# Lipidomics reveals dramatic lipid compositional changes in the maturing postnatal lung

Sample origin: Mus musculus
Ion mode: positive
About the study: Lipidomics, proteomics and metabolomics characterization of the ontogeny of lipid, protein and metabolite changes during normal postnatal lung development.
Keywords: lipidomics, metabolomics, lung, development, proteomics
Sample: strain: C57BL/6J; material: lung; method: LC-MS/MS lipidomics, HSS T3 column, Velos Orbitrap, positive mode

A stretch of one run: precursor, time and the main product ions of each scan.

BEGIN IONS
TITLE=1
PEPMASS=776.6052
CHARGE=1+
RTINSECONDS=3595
758.526 12
733.585 8
653.455 3
652.574 13
635.589 4
498.313 6
497.336 9
496.328 4
392.241 56
390.300 3
385.249 19
185.979 5
184.994 9
183.997 100
END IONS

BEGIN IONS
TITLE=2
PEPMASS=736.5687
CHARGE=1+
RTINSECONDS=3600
294.313 3
186.076 12
185.076 25
184.072 100
124.999 6
END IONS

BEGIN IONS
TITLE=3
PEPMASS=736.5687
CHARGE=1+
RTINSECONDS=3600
718.515 2
612.572 24
294.311 3
185.994 14
185.024 29
183.994 100
END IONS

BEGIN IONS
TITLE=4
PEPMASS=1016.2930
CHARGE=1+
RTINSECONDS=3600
981.720 5
981.038 15
967.224 100
966.080 10
959.803 8
953.878 6
951.061 11
778.006 9
624.435 13
623.525 18
598.518 8
579.120 6
552.535 7
520.213 10
507.146 9
506.078 8
505.131 8
503.994 4
503.086 23
446.116 5
433.303 8
432.033 7
431.137 16
430.088 11
429.136 10
418.028 9
367.263 5
357.058 12
355.004 5
343.017 6
324.837 6
282.962 10
282.121 9
281.037 7
269.006 5
267.048 9
END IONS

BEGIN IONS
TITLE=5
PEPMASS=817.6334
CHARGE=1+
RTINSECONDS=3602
187.080 3
186.076 20
185.076 28
184.072 100
124.999 4
END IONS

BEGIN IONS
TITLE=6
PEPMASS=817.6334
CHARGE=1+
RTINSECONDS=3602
799.737 2
795.659 2
758.550 2
632.626 3
371.204 3
187.076 3
186.002 22
184.990 35
184.003 100
END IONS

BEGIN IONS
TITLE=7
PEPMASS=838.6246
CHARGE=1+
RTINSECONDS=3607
821.749 2
781.622 4
780.635 8
779.558 2
654.526 10
185.013 13
183.958 100
END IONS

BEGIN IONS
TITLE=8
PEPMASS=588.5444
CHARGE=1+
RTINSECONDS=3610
326.341 3
280.262 18
264.267 2
262.251 100
250.251 12
END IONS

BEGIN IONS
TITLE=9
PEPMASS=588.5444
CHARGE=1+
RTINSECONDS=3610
571.462 11
570.610 100
558.580 22
553.587 21
326.388 6
315.298 12
314.217 11
313.270 6
280.277 8
264.180 4
263.083 3
262.234 86
250.284 3
END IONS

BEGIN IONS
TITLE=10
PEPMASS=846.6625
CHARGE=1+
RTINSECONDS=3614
828.663 21
803.586 13
788.688 18
787.584 18
786.875 5
705.714 13
685.494 2
684.597 44
662.822 2
661.588 100
660.539 4
547.493 2
184.043 20
END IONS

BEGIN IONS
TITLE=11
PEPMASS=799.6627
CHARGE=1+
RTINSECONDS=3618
781.709 21
658.591 30
657.643 2
184.010 100
END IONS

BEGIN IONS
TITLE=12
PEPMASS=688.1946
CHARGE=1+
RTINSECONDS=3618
671.524 72
655.280 2
653.583 10
449.138 2
433.068 83
432.097 56
431.097 100
430.112 22
429.080 16
365.240 4
363.348 3
359.133 12
358.011 10
357.035 15
356.031 5
355.107 4
344.979 9
344.029 8
343.059 20
342.166 13
341.129 11
297.086 2
223.148 3
END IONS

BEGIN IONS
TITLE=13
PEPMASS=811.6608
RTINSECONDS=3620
793.657 22
752.591 10
751.523 3
184.006 100
END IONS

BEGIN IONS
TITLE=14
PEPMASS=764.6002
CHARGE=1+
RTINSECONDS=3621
623.583 12
185.979 12
184.957 25
183.964 100
END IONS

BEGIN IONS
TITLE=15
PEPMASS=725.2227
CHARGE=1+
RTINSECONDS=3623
708.607 6
707.523 21
706.842 10
681.557 14
666.556 33
665.621 11
627.486 8
608.395 4
604.677 13
601.557 100
600.461 10
584.675 11
579.415 5
578.499 49
577.622 12
576.548 67
551.297 5
550.348 11
485.514 4
451.694 7
441.292 3
419.097 4
415.405 3
410.328 20
409.261 5
366.991 3
365.262 53
364.220 76
362.207 19
361.277 10
350.297 4
322.665 6
269.332 3
210.995 3
203.222 3
185.985 7
END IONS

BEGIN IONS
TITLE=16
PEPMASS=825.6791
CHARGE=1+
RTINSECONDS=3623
807.645 17
766.562 4
684.603 35
683.638 3
184.978 4
183.989 100
END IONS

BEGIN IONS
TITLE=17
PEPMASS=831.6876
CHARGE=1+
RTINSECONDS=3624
814.652 19
803.046 4
773.535 17
691.631 8
663.718 2
649.556 5
647.722 2
448.342 8
447.353 15
446.348 7
418.228 3
417.314 3
416.351 9
386.281 3
184.954 15
184.007 100
END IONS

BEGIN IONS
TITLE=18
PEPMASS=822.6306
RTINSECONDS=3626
764.463 5
763.598 91
762.610 92
681.603 50
639.615 6
638.723 4
582.417 8
554.335 5
480.484 2
184.048 100
END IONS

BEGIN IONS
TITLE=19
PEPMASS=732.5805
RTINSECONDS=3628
715.491 2
714.606 42
591.596 47
394.296 61
393.299 100
392.312 64
369.311 8
368.315 12
367.320 6
366.232 22
365.277 35
364.266 27
341.266 17
340.299 27
339.282 16
184.049 54
END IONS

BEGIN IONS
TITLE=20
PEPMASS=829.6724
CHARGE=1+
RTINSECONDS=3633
811.697 27
786.620 11
770.620 60
705.638 2
646.700 9
465.426 17
184.961 6
184.018 100
END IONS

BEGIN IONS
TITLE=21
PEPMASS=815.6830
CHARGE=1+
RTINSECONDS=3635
797.804 26
796.669 4
186.018 7
185.030 27
184.013 100
END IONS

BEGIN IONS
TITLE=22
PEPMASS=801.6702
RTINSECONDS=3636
783.655 25
186.077 8
185.016 19
184.000 100
END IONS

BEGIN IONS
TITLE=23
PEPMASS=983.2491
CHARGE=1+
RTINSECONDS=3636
966.515 23
801.900 29
800.770 18
703.557 21
563.214 9
521.156 34
520.313 10
505.091 15
504.271 12
503.089 9
447.218 75
446.233 45
445.185 84
431.143 24
430.224 13
429.172 44
414.856 9
373.133 63
372.122 39
371.134 100
357.107 58
356.118 34
355.063 95
343.072 41
342.050 22
341.047 62
325.853 13
325.019 15
298.970 16
297.015 9
282.059 35
281.075 65
268.047 11
267.055 35
249.933 10
249.032 16
END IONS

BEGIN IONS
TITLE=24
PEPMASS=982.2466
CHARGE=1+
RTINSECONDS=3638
964.335 2
945.156 3
799.744 26
798.516 5
684.697 3
593.276 3
579.194 3
521.042 8
519.209 27
503.132 17
445.112 83
429.129 60
428.471 5
415.083 6
408.195 4
371.095 71
358.987 5
355.902 4
355.044 100
342.888 2
341.030 51
339.330 2
326.977 7
325.041 10
299.099 10
297.121 11
285.064 9
281.718 4
281.015 51
267.014 37
264.961 5
250.966 6
249.929 2
222.945 2
END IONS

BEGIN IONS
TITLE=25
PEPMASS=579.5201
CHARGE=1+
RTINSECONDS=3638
579.512 100
561.589 1
523.572 2
505.482 5
504.443 2
323.332 5
322.227 5
321.290 3
315.243 9
314.214 11
313.228 8
295.285 2
267.183 18
266.191 33
265.199 21
249.132 4
248.183 7
247.201 5
241.156 6
240.161 14
239.165 13
192.129 1
167.126 2
166.075 2
165.192 3
164.090 1
163.179 2
152.134 1
151.031 2
149.195 2
137.994 1
137.094 3
136.128 2
135.076 2
124.091 2
121.040 2
END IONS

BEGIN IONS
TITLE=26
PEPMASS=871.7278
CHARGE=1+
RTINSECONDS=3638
854.561 14
853.667 30
829.504 4
826.550 2
814.804 3
813.567 36
812.601 88
811.882 26
806.291 3
731.691 3
730.330 3
727.740 4
712.646 3
689.586 6
688.521 8
687.309 6
686.527 100
662.425 3
652.572 5
635.822 3
587.453 3
574.547 2
528.480 3
522.527 3
520.567 5
506.438 2
493.367 2
371.199 2
185.036 3
184.101 36
END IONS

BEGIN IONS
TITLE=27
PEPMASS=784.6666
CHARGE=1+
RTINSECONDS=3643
766.616 58
726.532 3
725.483 87
643.613 100
642.710 16
641.590 6
622.650 4
604.594 8
601.570 10
423.375 2
422.314 3
185.046 3
183.986 57
END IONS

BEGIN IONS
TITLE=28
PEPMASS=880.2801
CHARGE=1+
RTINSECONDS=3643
313.092 2
312.098 2
311.096 5
239.074 21
238.078 25
237.078 100
223.063 4
184.072 14
163.059 4
END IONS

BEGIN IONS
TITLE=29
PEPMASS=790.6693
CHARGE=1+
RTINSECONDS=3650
186.076 15
185.076 25
184.072 100
124.999 4
END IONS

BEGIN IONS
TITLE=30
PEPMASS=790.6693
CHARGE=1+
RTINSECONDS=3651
772.733 20
605.609 4
187.102 2
186.025 22
185.026 34
184.042 100
END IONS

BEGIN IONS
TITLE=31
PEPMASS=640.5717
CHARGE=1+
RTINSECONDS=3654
623.593 100
622.632 53
605.563 76
604.683 4
535.521 3
381.408 3
341.267 53
340.265 65
339.283 31
335.361 2
END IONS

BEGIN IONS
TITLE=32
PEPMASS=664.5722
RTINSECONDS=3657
648.493 2
647.568 100
646.815 20
629.543 16
608.440 82
607.632 11
552.354 9
551.519 4
363.317 4
362.290 6
361.337 3
343.276 27
342.322 45
341.286 26
306.341 3
305.272 4
289.280 4
288.210 8
287.190 7
270.246 3
269.272 2
END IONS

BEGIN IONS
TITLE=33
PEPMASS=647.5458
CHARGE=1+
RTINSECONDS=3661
630.108 4
629.492 96
627.561 3
363.213 17
362.232 21
361.304 10
345.286 2
344.242 4
343.269 46
342.266 71
341.224 37
289.175 46
288.162 100
287.179 61
271.123 9
270.152 24
269.135 17
260.151 7
259.253 6
205.083 4
204.101 10
203.109 11
191.075 3
190.088 6
189.144 5
176.115 2
175.126 4
171.053 2
END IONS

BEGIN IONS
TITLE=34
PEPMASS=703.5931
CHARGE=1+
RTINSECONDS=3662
686.535 4
685.564 20
643.555 4
598.547 2
391.279 4
365.273 14
364.169 23
340.376 4
339.231 6
267.083 2
183.982 100
END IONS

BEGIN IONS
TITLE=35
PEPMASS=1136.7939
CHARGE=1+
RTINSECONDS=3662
1119.677 2
1118.752 100
974.818 8
956.801 13
812.808 4
794.778 7
650.596 10
632.619 49
614.687 3
END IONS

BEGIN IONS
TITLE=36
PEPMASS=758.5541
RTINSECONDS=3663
740.619 15
618.368 2
617.597 100
589.595 3
421.335 3
420.329 3
395.359 5
394.321 22
393.290 30
392.311 24
391.344 10
390.300 4
368.337 3
367.234 9
366.278 14
365.288 16
364.225 8
184.037 88
END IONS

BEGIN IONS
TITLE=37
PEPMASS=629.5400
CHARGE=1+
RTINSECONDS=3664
611.572 100
610.530 7
537.569 8
536.525 6
396.397 5
389.307 80
387.284 71
369.286 7
345.295 6
344.272 14
343.292 44
342.306 92
341.331 62
331.290 6
326.250 9
325.270 7
313.246 61
297.241 6
295.213 17
289.244 8
288.228 40
287.244 40
285.259 5
271.239 8
270.226 27
269.219 29
267.290 7
229.197 5
215.152 11
213.136 6
203.193 7
201.183 6
199.146 6
189.228 7
171.112 5
161.168 5
END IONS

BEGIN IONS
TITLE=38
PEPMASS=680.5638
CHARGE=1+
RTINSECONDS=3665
663.552 100
662.620 6
645.507 16
603.595 28
602.545 3
575.483 93
574.543 24
573.522 5
410.243 4
409.281 36
408.291 40
407.296 14
383.276 30
382.281 41
381.249 31
380.240 18
379.338 8
264.285 3
END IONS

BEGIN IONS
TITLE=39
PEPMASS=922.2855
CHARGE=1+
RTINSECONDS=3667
905.644 8
890.974 3
772.380 3
742.131 6
738.583 13
606.643 3
594.221 6
593.173 3
520.127 32
519.225 20
504.074 16
503.134 11
502.504 4
446.920 3
446.091 71
445.030 74
430.083 29
429.006 43
416.103 3
372.036 60
371.024 100
355.980 59
354.985 96
342.016 27
340.947 50
326.057 6
325.001 6
298.080 3
297.018 6
285.006 4
281.936 14
281.095 17
267.955 12
266.922 33
252.217 3
250.990 11
END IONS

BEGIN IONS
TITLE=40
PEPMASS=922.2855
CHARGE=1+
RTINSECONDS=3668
904.730 2
903.789 3
737.685 17
593.119 3
519.038 19
503.076 14
445.053 78
430.219 2
429.008 53
415.105 4
370.999 100
358.972 3
355.001 77
340.940 41
324.915 6
296.970 3
284.987 3
281.004 19
266.936 22
250.936 5
249.013 2
206.922 2
END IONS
